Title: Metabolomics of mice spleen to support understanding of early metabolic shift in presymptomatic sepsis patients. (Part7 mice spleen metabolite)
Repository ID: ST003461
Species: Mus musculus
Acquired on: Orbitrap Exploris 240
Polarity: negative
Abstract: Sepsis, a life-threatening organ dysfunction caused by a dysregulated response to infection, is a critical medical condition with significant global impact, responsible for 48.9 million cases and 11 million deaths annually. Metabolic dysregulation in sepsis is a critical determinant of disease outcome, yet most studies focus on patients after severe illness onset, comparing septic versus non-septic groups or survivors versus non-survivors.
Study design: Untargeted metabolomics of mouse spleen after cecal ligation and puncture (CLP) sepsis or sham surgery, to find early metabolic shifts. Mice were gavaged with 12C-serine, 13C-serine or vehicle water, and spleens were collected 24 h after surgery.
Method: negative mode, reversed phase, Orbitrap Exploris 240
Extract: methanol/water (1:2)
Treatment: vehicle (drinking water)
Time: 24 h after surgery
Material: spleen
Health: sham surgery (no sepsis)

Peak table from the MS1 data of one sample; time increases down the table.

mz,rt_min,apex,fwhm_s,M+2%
255.062,7.39,8.9e4,3,-
371.255,7.39,4.4e4,4,-
236.096,7.40,2.4e5,3,-
385.961,7.40,2.0e5,3,-
223.028,7.41,2.2e5,4,-
241.039,7.41,8.7e4,3,-
757.382,7.41,8.2e4,3,-
203.082,7.41,7.7e4,3,-
73.491,7.41,6.0e4,3,-
491.301,7.42,3.1e5,3,29
455.324,7.42,2.5e5,3,-
518.320,7.42,2.5e5,3,-
287.198,7.42,2.3e5,3,-
185.082,7.42,1.2e5,4,-
554.393,7.43,3.4e5,3,-
210.077,7.43,7.1e4,3,-
309.101,7.44,3.8e5,3,-
251.129,7.44,5.4e4,2,-
299.027,7.46,2.0e5,4,-
415.954,7.46,4.5e4,3,-
514.307,7.47,9.3e4,6,-
519.323,7.47,5.1e4,3,-
165.979,7.50,2.1e5,3,-
201.113,7.51,3.7e5,3,-
168.103,7.52,6.9e4,3,-
231.103,7.53,1.9e5,3,-
435.958,7.53,5.7e4,3,-
185.118,7.54,8.7e4,3,-
269.085,7.54,6.9e4,3,-
188.951,7.55,8.4e4,4,-
144.962,7.55,6.5e4,3,-
294.065,7.55,6.0e4,3,-
228.161,7.56,2.0e5,3,-
417.213,7.57,6.5e4,3,-
316.875,7.58,8.4e4,104,-
250.976,7.59,2.2e5,3,-
134.987,7.59,1.4e5,5,-
152.035,7.59,8.4e4,3,-
345.156,7.59,8.2e4,3,-
536.084,7.59,6.1e4,3,-
159.103,7.61,5.0e4,3,-
309.101,7.63,3.2e5,3,-
221.082,7.64,6.4e4,4,-
682.402,7.65,4.0e5,3,-
631.404,7.65,2.4e5,3,-
604.385,7.65,1.9e5,3,-
614.414,7.65,1.6e5,3,-
627.392,7.65,1.6e5,3,-
568.408,7.65,1.5e5,3,-
606.383,7.65,5.7e4,3,-
403.954,7.66,7.3e4,11,-
299.198,7.67,2.1e5,3,-
215.129,7.68,3.2e5,3,-
431.229,7.68,1.5e5,4,-
413.191,7.68,7.9e4,3,-
102.934,7.68,7.5e4,20,-
329.085,7.71,7.4e4,3,-
486.786,7.72,4.7e4,85,-
387.099,7.73,2.3e5,3,-
199.134,7.73,1.3e5,3,-
433.105,7.73,8.4e4,3,-
423.075,7.73,7.4e4,3,-
173.118,7.73,6.9e4,4,-
464.803,7.73,4.4e4,79,-
297.047,7.74,3.3e5,3,-
281.027,7.74,1.4e5,3,-
405.943,7.74,9.3e4,3,-
348.220,7.75,5.9e4,3,-
416.207,7.76,9.5e4,3,-
223.902,7.76,7.0e4,13,-
300.920,7.76,5.5e4,49,-
219.952,7.77,7.2e4,16,-
253.145,7.78,1.1e5,2,-
327.164,7.78,6.0e4,3,-
358.841,7.78,4.6e4,77,-
459.981,7.79,1.1e5,3,-
250.884,7.79,4.5e4,149,-
102.934,7.82,7.9e4,11,-
219.951,7.82,6.2e4,4,-
396.960,7.83,4.1e5,3,-
381.987,7.83,2.5e5,3,-
451.969,7.83,1.6e5,3,-
462.877,7.83,1.1e5,81,-
370.003,7.83,8.4e4,3,-
355.029,7.83,7.6e4,3,-
377.947,7.83,5.9e4,2,-
540.822,7.84,2.3e5,90,-
316.948,7.84,9.7e4,92,-
362.941,7.84,5.3e4,61,-
223.901,7.85,9.8e4,5,-
406.847,7.85,7.2e4,48,-
688.753,7.85,6.1e4,74,-
229.145,7.86,9.6e4,3,-
315.229,7.87,6.5e4,3,-
198.932,7.87,4.5e4,79,-
624.754,7.88,5.3e4,20,-
452.923,7.88,5.0e4,86,-
411.881,7.89,6.4e4,81,-
754.740,7.89,5.6e4,79,-
315.182,7.90,9.1e4,3,-
478.777,7.90,4.7e4,101,-
488.238,7.91,2.7e5,3,-
608.809,7.91,1.3e5,86,-
384.935,7.94,5.8e4,69,-
158.939,7.94,5.2e4,41,-
219.951,7.95,8.4e4,14,-
222.950,7.95,7.8e4,56,-
438.098,7.97,2.0e5,3,-
474.835,7.97,1.4e5,90,-
239.067,7.97,1.1e5,4,-
223.134,7.97,8.2e4,3,-
418.041,7.97,8.1e4,3,-
236.105,7.97,5.8e4,3,-
622.707,7.97,5.4e4,84,-
428.070,7.98,2.2e5,3,-
180.067,7.98,7.0e4,4,-
407.169,7.98,5.6e4,4,-
211.134,7.98,5.3e4,3,-
102.934,7.99,7.4e4,5,-
589.762,7.99,6.4e4,15,-
435.206,8.00,1.1e5,3,-
396.891,8.00,8.9e4,85,-
223.901,8.00,8.8e4,9,-
747.692,8.00,5.3e4,27,-
439.889,8.01,5.8e4,77,-
610.810,8.01,5.1e4,79,-
239.129,8.02,2.4e5,3,-
195.139,8.02,8.6e4,3,-
331.249,8.03,2.4e5,3,-
473.996,8.03,7.5e4,7,-
598.854,8.03,5.4e4,38,-
419.959,8.05,9.1e4,3,-
194.082,8.05,7.9e4,3,-
243.160,8.06,1.9e5,3,-
429.988,8.06,1.3e5,3,-
462.889,8.06,8.8e4,28,-
197.902,8.08,4.8e4,40,-
523.775,8.08,4.6e4,80,-
435.206,8.09,9.1e4,3,-
511.828,8.09,5.7e4,28,-
492.195,8.09,4.8e4,14,-
474.192,8.09,4.7e4,18,-
601.324,8.10,1.0e5,3,-
412.192,8.10,8.9e4,7,-
682.150,8.10,8.5e4,3,-
646.189,8.10,7.3e4,3,-
446.161,8.10,7.0e4,8,-
487.994,8.10,4.5e4,6,-
380.015,8.11,3.3e5,3,-
390.044,8.11,3.1e5,3,-
334.010,8.11,1.7e5,3,-
344.038,8.11,1.6e5,3,-
362.049,8.11,1.2e5,3,-
163.897,8.11,1.0e5,56,-
212.911,8.11,9.7e4,12,-
369.986,8.11,8.7e4,2,-
397.139,8.11,5.3e4,4,-
385.163,8.11,4.6e4,30,-
346.054,8.12,1.2e5,3,-
227.165,8.12,1.2e5,3,-
223.902,8.12,1.1e5,10,-
219.951,8.12,1.1e5,8,-
394.085,8.12,7.5e4,3,-
418.094,8.12,4.9e4,3,-
349.903,8.12,4.8e4,118,-
253.919,8.13,1.6e5,72,-
411.306,8.13,1.0e5,3,-
325.833,8.13,7.0e4,43,-
336.026,8.13,5.5e4,3,-
237.931,8.13,5.1e4,61,-
446.906,8.14,6.2e4,68,-
102.934,8.16,8.6e4,15,-
175.910,8.16,5.0e4,49,-
233.861,8.17,8.3e4,55,-
476.776,8.18,1.7e5,105,-
471.837,8.18,6.5e4,76,-
294.954,8.18,4.9e4,61,-
404.846,8.19,1.6e5,86,-
410.812,8.19,5.0e4,61,-
619.767,8.19,4.5e4,47,-
123.902,8.20,1.9e5,36,-
310.857,8.20,6.0e4,54,-
172.894,8.20,4.8e4,59,-
325.907,8.20,4.8e4,48,-
219.950,8.21,7.5e4,6,-
465.787,8.21,5.4e4,24,-
393.894,8.21,5.0e4,49,-
175.962,8.21,4.4e4,38,-
476.831,8.22,6.0e4,76,-
194.082,8.23,3.1e5,3,-
618.764,8.23,1.9e5,90,-
226.900,8.23,7.2e4,63,-
326.903,8.24,4.0e5,95,-
534.805,8.24,1.4e5,63,-
223.901,8.24,9.6e4,6,-
542.822,8.24,8.6e4,83,-
676.797,8.24,8.1e4,80,-
247.902,8.24,7.9e4,55,-
91.912,8.25,1.4e5,56,-
303.913,8.25,1.3e5,63,-
